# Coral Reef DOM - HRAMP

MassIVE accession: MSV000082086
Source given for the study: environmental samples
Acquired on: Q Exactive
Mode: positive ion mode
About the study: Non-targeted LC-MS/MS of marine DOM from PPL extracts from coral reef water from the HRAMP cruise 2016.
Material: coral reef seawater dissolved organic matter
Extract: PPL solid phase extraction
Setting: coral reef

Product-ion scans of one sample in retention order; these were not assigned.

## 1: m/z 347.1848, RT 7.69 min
81.0701 87; 93.0699 79; 95.0856 105; 107.0857 42; 109.1009 61; 121.1011 71; 131.0855 42; 143.0853 41; 145.1012 115; 147.1170 41; 159.1171 91; 161.0961 39; 163.1120 37; 171.1169 77; 183.1171 38; 211.1116 37; 213.1274 41; 255.1745 68; 259.1693 36; 269.1545 64; 283.1690 106; 287.1638 36; 301.1791 109; 311.1632 94; 329.1377 69; 329.1735 199; 329.2105 63; 347.1833 1000

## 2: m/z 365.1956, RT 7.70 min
95.0857 250; 107.0855 151; 119.0852 158; 121.1013 147; 125.0595 291; 135.1167 227; 145.1011 149; 147.1167 188; 149.0963 154; 159.1165 170; 161.0960 155; 171.1167 165; 173.1325 166; 195.1381 154; 219.1384 274; 231.1736 392; 259.1696 478; 269.1534 170; 273.1845 200; 277.1796 881; 283.1698 301; 287.1640 192; 301.1795 522; 305.1735 178; 319.1898 219; 329.1742 342; 347.1858 743; 365.1935 1000

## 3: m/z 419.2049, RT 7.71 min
81.0702 60; 85.1012 46; 93.0703 78; 95.0855 56; 97.0649 50; 107.0853 87; 109.1014 41; 121.0648 52; 121.1012 60; 123.1165 40; 145.1009 113; 147.0804 48; 147.1163 37; 149.0235 50; 157.1026 37; 171.1166 43; 173.1330 111; 187.1116 46; 223.1113 46; 233.1533 50; 337.1784 48; 355.1902 51; 369.1695 38; 373.2008 60; 383.1848 93; 387.1782 319; 401.1953 155; 419.2004 1000

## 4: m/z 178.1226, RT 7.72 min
91.0543 110; 119.0492 377; 178.1227 1000

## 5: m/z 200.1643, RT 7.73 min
79.0544 52; 81.0701 1000; 83.0856 75; 85.0649 476; 91.0542 94; 93.0700 48; 95.0856 958; 97.0649 68; 99.0806 97; 105.0698 114; 107.0856 54; 119.0856 129; 121.1012 124; 123.1168 175; 128.9507 201; 135.9453 64; 137.1325 132; 146.9614 122; 147.1169 578; 153.9556 41; 158.9614 58; 165.1275 437; 183.1380 241; 200.1647 106

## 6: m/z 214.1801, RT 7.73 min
79.0545 71; 81.0701 357; 83.0494 20; 83.0858 18; 91.0543 116; 93.0701 21; 95.0855 160; 97.0646 31; 99.0806 28; 100.0752 18; 105.0698 134; 107.0859 54; 114.0909 18; 119.0854 145; 121.1011 86; 123.0798 20; 123.1166 98; 126.0916 20; 135.1164 27; 137.1325 23; 147.1169 326; 152.0684 15; 162.1279 19; 164.1437 79; 165.1277 131; 182.1539 280; 197.1537 137; 214.1803 1000

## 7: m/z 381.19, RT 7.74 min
81.0700 376; 93.0699 174; 105.0698 221; 107.0857 399; 109.0652 173; 109.1011 224; 135.0802 211; 145.1007 373; 149.0964 197; 157.1014 202; 159.1172 197; 171.1169 384; 185.1325 211; 187.1119 199; 197.1321 179; 201.1270 183; 229.1227 173; 257.1544 187; 285.1489 354; 299.1640 201; 303.1582 175; 317.1746 515; 319.1875 204; 335.1860 207; 345.1688 404; 363.1801 554; 364.1808 254; 381.1853 1000

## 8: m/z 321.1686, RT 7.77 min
81.0699 103; 95.0855 141; 105.0700 105; 107.0855 130; 109.1012 123; 119.0858 104; 121.1013 154; 123.0803 103; 135.0807 111; 145.1010 111; 149.0962 63; 157.1015 95; 159.1172 124; 161.0960 111; 171.1165 118; 173.0957 96; 173.1337 82; 197.1319 101; 215.1424 97; 229.1584 110; 243.1375 126; 257.1525 208; 261.1481 143; 275.1635 222; 285.1472 101; 303.1579 311; 303.1955 156; 321.1674 1000

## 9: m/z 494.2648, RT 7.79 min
95.0493 41; 96.0808 1000; 119.0861 43; 121.1009 43; 396.2911 156; 476.2591 67; 494.2670 654

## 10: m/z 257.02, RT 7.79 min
86.0602 714; 172.9556 1000; 230.0135 357

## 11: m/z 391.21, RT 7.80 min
107.0855 46; 149.0234 1000; 167.0339 94; 355.1903 53; 373.1615 50; 373.2006 126; 391.2097 996

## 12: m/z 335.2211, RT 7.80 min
81.0701 265; 93.0700 186; 95.0856 390; 107.0854 274; 109.1014 229; 119.0856 191; 133.1012 238; 145.1010 226; 147.1166 189; 159.1167 296; 167.0700 191; 171.1167 248; 173.1327 393; 205.1229 309; 215.1429 189; 217.1231 199; 219.1376 266; 243.1377 437; 253.1940 184; 257.1531 214; 271.1689 233; 281.1897 221; 289.1788 213; 299.2001 553; 305.2108 428; 317.1745 310; 317.2110 1000; 335.2209 777

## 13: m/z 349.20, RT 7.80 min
81.0702 118; 83.0494 58; 93.0700 101; 95.0857 58; 107.0854 97; 119.0857 56; 121.1008 103; 133.1010 98; 145.1014 123; 147.0801 53; 151.0758 85; 159.1168 58; 164.0400 103; 165.0480 108; 171.1169 98; 177.0909 98; 257.1534 58; 271.1690 108; 285.1476 154; 285.1838 165; 303.1590 82; 303.1949 94; 313.1429 105; 313.1798 177; 317.1337 102; 331.1518 152; 331.1901 276; 349.1994 1000

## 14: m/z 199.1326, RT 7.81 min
79.0545 93; 81.0701 91; 83.0858 43; 93.0699 174; 95.0855 48; 100.0757 91; 105.0700 188; 106.9920 118; 107.0856 952; 109.0649 282; 111.0441 76; 121.1012 1000; 125.0026 173; 125.0966 57; 131.0855 118; 139.1118 102; 149.0962 876; 158.0030 112; 167.1068 260; 176.0132 70; 181.1224 305

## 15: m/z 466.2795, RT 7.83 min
84.0446 106; 102.0550 168; 124.0759 74; 142.0862 63; 234.1487 109; 448.2695 1000; 466.2803 688

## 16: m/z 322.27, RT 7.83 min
130.1589 12; 138.1277 207; 198.1485 50; 290.2471 148; 322.2739 1000

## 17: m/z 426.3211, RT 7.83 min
81.0700 94; 88.0395 43; 93.0700 32; 95.0855 107; 107.0856 90; 109.1012 116; 121.1014 46; 123.1170 47; 131.0853 34; 133.1015 27; 137.0959 111; 143.0855 29; 147.1169 41; 161.1328 27; 170.1174 46; 337.1801 26; 345.1712 30; 348.2894 38; 363.1811 41; 366.3015 77; 373.2041 30; 385.1625 75; 391.1719 36; 391.2136 84; 408.3103 110; 409.1818 26; 415.7727 26; 426.3216 1000

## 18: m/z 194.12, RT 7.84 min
101.0790 62; 119.0492 216; 120.0526 971; 121.0551 1000; 135.0441 148; 194.1190 321

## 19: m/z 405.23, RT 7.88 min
81.0700 59; 93.0698 63; 95.0855 45; 107.0855 76; 119.0856 51; 133.1009 74; 145.1008 61; 150.8449 45; 157.1012 53; 159.1170 68; 171.1176 75; 191.1069 53; 203.1069 52; 239.1437 47; 269.1530 48; 281.1554 56; 309.1482 49; 313.1783 63; 327.1604 47; 341.1759 75; 341.2123 52; 345.1696 138; 359.1852 74; 369.1676 49; 369.2079 69; 387.1790 138; 387.2172 135; 405.2261 1000

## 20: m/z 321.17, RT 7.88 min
81.0701 112; 95.0856 129; 107.0857 110; 119.0858 137; 121.1012 120; 130.1587 54; 133.1011 118; 135.0800 58; 135.1167 69; 145.1013 166; 147.1167 125; 157.1015 108; 159.1170 176; 173.1323 130; 187.1481 62; 215.1435 125; 215.1791 55; 229.1586 59; 233.1535 56; 243.1388 141; 257.1528 224; 261.1468 66; 275.1637 205; 285.1483 124; 285.1837 117; 303.1584 254; 303.1948 187; 321.1676 1000

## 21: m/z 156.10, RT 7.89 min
84.0810 82; 114.0546 36; 128.0707 641; 156.1021 1000

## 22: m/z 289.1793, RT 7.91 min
90.9767 141; 95.0492 161; 109.0648 432; 109.1012 216; 133.1010 66; 137.0964 51; 145.1014 83; 151.0754 1000; 166.0970 53; 175.0751 77; 187.1481 108; 203.1435 48; 231.1387 57; 233.1171 66; 271.1687 57; 289.1796 207

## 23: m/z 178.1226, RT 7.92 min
91.0542 108; 119.0492 420; 178.1226 1000

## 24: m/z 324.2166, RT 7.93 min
95.0493 42; 109.0648 429; 109.1012 927; 137.0965 54; 151.0755 1000; 203.1434 41; 231.1382 47; 233.1175 66; 289.1787 163

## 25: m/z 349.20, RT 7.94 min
81.0701 55; 95.0857 167; 105.0700 51; 107.0857 128; 109.1012 53; 119.0856 47; 121.1012 89; 133.1008 96; 147.1162 53; 157.1012 46; 159.1177 84; 171.1170 54; 185.1324 50; 229.1225 84; 271.1680 92; 285.1509 47; 285.1846 187; 289.1795 104; 299.1624 52; 303.1596 93; 303.1948 56; 313.1441 52; 313.1791 156; 317.1736 52; 331.1541 70; 331.1899 292; 331.2273 48; 349.1992 1000

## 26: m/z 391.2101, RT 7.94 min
107.0853 59; 149.0235 1000; 167.0341 126; 373.2024 96; 391.2093 557

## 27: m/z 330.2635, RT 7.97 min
81.0700 60; 85.0649 63; 95.0855 110; 105.0698 115; 107.0853 90; 119.0858 150; 121.1012 111; 133.1013 161; 143.0856 121; 147.1168 207; 157.1015 271; 159.1170 780; 161.0962 197; 161.1325 120; 171.1166 82; 173.1326 611; 175.1116 84; 175.1483 91; 177.1277 147; 187.1483 147; 189.1637 69; 199.1481 612; 205.1587 116; 207.1235 76; 217.1589 931; 235.1694 1000; 253.1798 398; 298.2360 65

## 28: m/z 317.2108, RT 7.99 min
81.0702 90; 93.0699 103; 95.0856 205; 107.0854 183; 109.1013 243; 119.0855 107; 121.1012 106; 123.0801 155; 139.0757 318; 145.1011 182; 147.1169 213; 157.1012 170; 159.1167 96; 161.1321 91; 171.1171 86; 183.1163 93; 197.1327 197; 201.1277 183; 211.1116 97; 215.1430 101; 239.1071 96; 243.1373 85; 257.1533 205; 257.1906 177; 271.1690 202; 299.1659 118; 299.2003 320; 317.2101 1000

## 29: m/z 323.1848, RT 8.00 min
81.0702 110; 95.0858 72; 107.0856 133; 109.1014 48; 119.0853 67; 133.1013 68; 145.1014 127; 147.1170 120; 157.1014 151; 159.1171 69; 161.0961 56; 171.1176 48; 173.1326 48; 185.1337 71; 189.1277 55; 199.1483 58; 227.1434 113; 231.1014 67; 231.1382 60; 245.1532 55; 259.1693 151; 263.1639 118; 273.1479 62; 277.1797 136; 287.1630 184; 305.1743 266; 305.2092 47; 323.1834 1000

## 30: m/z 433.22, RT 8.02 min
81.0701 114; 93.0698 51; 95.0854 110; 105.0705 69; 107.0861 78; 109.0644 56; 109.1013 85; 119.0853 79; 133.1013 197; 135.0806 68; 139.0756 55; 143.0856 63; 149.0960 71; 159.0810 67; 169.1017 57; 173.1333 60; 179.7914 51; 203.1440 52; 268.2240 54; 305.1371 115; 369.2047 73; 392.9993 58; 397.2786 58; 401.1951 92; 415.2093 85; 433.2169 1000

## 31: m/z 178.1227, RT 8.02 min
91.0543 123; 94.0650 22; 119.0492 413; 178.1227 1000

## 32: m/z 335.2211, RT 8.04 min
81.0700 193; 83.0858 137; 95.0856 364; 107.0857 270; 109.1012 190; 119.0858 209; 121.1012 227; 131.0856 147; 133.1013 266; 145.1017 169; 147.1170 195; 157.1013 182; 159.1169 296; 163.1120 140; 171.1170 247; 173.1327 257; 205.1226 272; 217.1222 165; 219.1377 374; 243.1375 193; 271.1691 164; 281.1895 209; 299.1640 139; 299.2001 489; 305.2105 366; 317.1741 321; 317.2110 1000; 335.2206 779

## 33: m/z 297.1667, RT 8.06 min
83.0495 14; 84.9597 37; 95.0853 16; 107.0854 13; 109.1009 14; 111.0798 20; 119.0853 15; 147.1165 13; 158.9276 35; 159.1168 15; 173.1329 15; 176.9386 32; 186.9223 41; 204.9332 42; 214.9176 41; 232.9283 190; 250.9386 130; 265.1409 321; 279.1562 20; 297.1667 1000

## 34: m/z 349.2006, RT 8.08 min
85.0648 96; 95.0491 52; 95.0856 119; 105.0700 104; 107.0854 134; 109.1011 91; 119.0855 106; 133.1011 108; 145.1016 88; 149.0961 87; 157.1011 56; 159.1173 107; 171.1169 87; 173.0960 51; 175.1120 100; 197.1326 84; 229.1231 91; 239.1793 179; 241.1950 147; 243.1741 54; 257.1530 83; 271.1689 49; 285.1836 184; 303.1576 93; 303.1940 84; 313.1787 147; 331.1898 321; 349.1990 1000

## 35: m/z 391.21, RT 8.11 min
149.0234 1000; 167.0337 128; 327.1946 47; 373.1610 43; 373.2010 79; 391.2092 761

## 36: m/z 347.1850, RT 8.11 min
81.0698 51; 93.0701 57; 95.0856 54; 105.0698 52; 119.0857 43; 121.1010 119; 123.0808 46; 133.1008 51; 145.1015 53; 147.1168 63; 159.1167 104; 171.1165 56; 185.1331 44; 189.1272 99; 197.1333 45; 199.1120 47; 217.1220 44; 255.1727 42; 269.1539 62; 273.1840 59; 283.1691 167; 285.1862 45; 287.1619 49; 301.1799 156; 311.1624 59; 329.1739 276; 329.2092 81; 347.1833 1000

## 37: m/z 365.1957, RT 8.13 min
81.0700 127; 107.0855 225; 109.0645 124; 109.1010 135; 121.1009 127; 125.0597 157; 133.1012 157; 135.1163 68; 139.0757 232; 147.1166 244; 157.1009 72; 159.1169 168; 161.1325 196; 171.1168 74; 193.1222 74; 195.1377 128; 199.1486 72; 217.1222 165; 245.1175 125; 255.1734 151; 273.1842 394; 283.1685 216; 291.1941 333; 301.1798 509; 319.1906 355; 329.1748 203; 347.1850 1000; 365.1939 784

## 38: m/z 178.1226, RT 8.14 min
91.0543 120; 119.0492 426; 178.1227 1000

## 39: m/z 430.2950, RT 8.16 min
79.0545 54; 81.0338 106; 81.0701 67; 93.0104 102; 93.0700 109; 94.0652 52; 95.0492 116; 95.0854 58; 96.0808 667; 107.0856 80; 108.0808 50; 109.0648 143; 109.1013 97; 112.0757 624; 119.0857 63; 121.0651 84; 121.1010 74; 124.0758 81; 126.0915 84; 133.1012 57; 135.0807 45; 135.1167 44; 145.1015 48; 147.1168 56; 336.2534 54; 394.2776 42; 412.2862 42; 430.2957 1000

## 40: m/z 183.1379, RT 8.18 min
81.0700 67; 91.0542 78; 93.0699 1000; 95.0492 47; 95.0855 80; 105.0698 87; 107.0854 63; 109.1010 62; 113.9637 107; 123.0806 59; 123.1167 97; 125.0961 783; 133.1012 490; 137.0963 49; 151.1119 212; 165.0910 52; 165.1276 43; 183.1382 97

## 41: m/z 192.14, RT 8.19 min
100.0757 45; 119.0492 944; 128.0193 100; 133.0650 52; 192.1382 1000

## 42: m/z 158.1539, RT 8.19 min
97.0077 37; 102.0914 339; 106.9919 62; 125.0025 126; 158.1540 1000

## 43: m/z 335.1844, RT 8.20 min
81.0700 80; 95.0853 143; 105.0698 69; 107.0854 178; 109.0649 76; 109.1012 197; 119.0855 175; 121.1010 146; 131.0853 68; 133.1009 156; 135.0807 141; 143.0853 61; 145.1013 166; 157.1011 64; 159.1169 124; 173.0963 65; 173.1326 63; 183.1158 62; 185.1325 80; 205.1231 61; 257.1538 142; 271.1690 162; 289.1797 69; 299.1637 143; 299.1997 125; 317.1736 260; 317.2113 149; 335.1823 1000

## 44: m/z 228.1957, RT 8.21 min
79.0545 55; 81.0700 363; 83.0857 362; 85.0650 56; 91.0542 42; 93.0700 110; 95.0856 1000; 97.0649 77; 97.1012 263; 105.0700 57; 107.0857 72; 109.1012 668; 111.0805 114; 119.0856 158; 121.1014 57; 123.0805 47; 123.1168 87; 133.1012 190; 135.1167 72; 137.0961 78; 147.1168 122; 149.1325 77; 151.1481 99; 175.1482 700; 193.1588 326; 211.1695 103; 228.1963 142

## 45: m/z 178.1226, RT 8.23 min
91.0543 131; 119.0492 438; 178.1226 1000

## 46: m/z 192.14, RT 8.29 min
100.0758 70; 119.0492 998; 128.0193 116; 133.0650 82; 133.1013 43; 134.1044 150; 174.1356 76; 192.1381 1000

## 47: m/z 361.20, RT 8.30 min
81.0698 34; 90.9763 35; 93.0702 33; 95.0856 55; 119.0856 54; 121.1010 38; 125.0963 40; 133.1013 43; 145.1015 40; 147.0805 39; 147.1170 58; 159.1169 37; 161.0957 36; 163.1105 32; 173.1331 32; 183.1173 32; 209.1326 39; 255.1736 40; 283.1331 34; 283.1680 38; 297.1488 42; 315.1943 38; 325.1795 43; 329.1707 37; 343.1531 41; 343.1909 128; 343.2279 34; 361.1990 1000

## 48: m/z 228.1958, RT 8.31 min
79.0544 50; 81.0701 380; 83.0857 388; 85.0650 55; 91.0541 41; 93.0700 124; 95.0856 1000; 97.0648 87; 97.1013 289; 105.0699 52; 107.0856 72; 109.1012 668; 111.0806 90; 111.1167 57; 119.0855 172; 121.1015 58; 123.0802 44; 123.1169 88; 133.1012 213; 135.1168 65; 137.0961 92; 147.1169 108; 149.1328 64; 151.1481 122; 175.1482 691; 193.1588 317; 211.1694 120; 228.1956 139

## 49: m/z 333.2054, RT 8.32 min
81.0701 58; 93.0702 69; 95.0858 123; 105.0700 118; 109.1014 60; 119.0859 119; 121.1014 137; 123.0806 56; 133.1012 66; 135.1169 253; 145.1014 133; 147.1170 57; 149.0601 94; 157.1010 57; 159.1171 125; 161.0963 67; 171.1164 112; 185.1320 117; 187.1120 54; 227.1439 50; 269.1900 59; 273.1849 52; 287.1992 142; 297.1846 110; 315.1601 100; 315.1953 290; 315.2298 50; 333.2046 1000

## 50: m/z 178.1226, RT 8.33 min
91.0543 111; 119.0492 382; 178.1227 1000

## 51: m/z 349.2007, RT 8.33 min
95.0856 51; 97.0648 62; 105.0700 55; 107.0854 68; 109.1012 113; 115.0757 43; 119.0855 48; 121.1013 107; 123.0804 52; 133.1014 127; 157.1014 45; 159.1166 59; 161.0965 40; 163.1113 59; 173.1326 58; 205.1211 43; 225.1645 46; 271.1357 41; 271.1705 42; 285.1843 164; 303.1954 52; 313.1776 112; 313.2138 45; 317.1741 60; 331.1537 64; 331.1899 267; 331.2257 48; 349.1977 1000
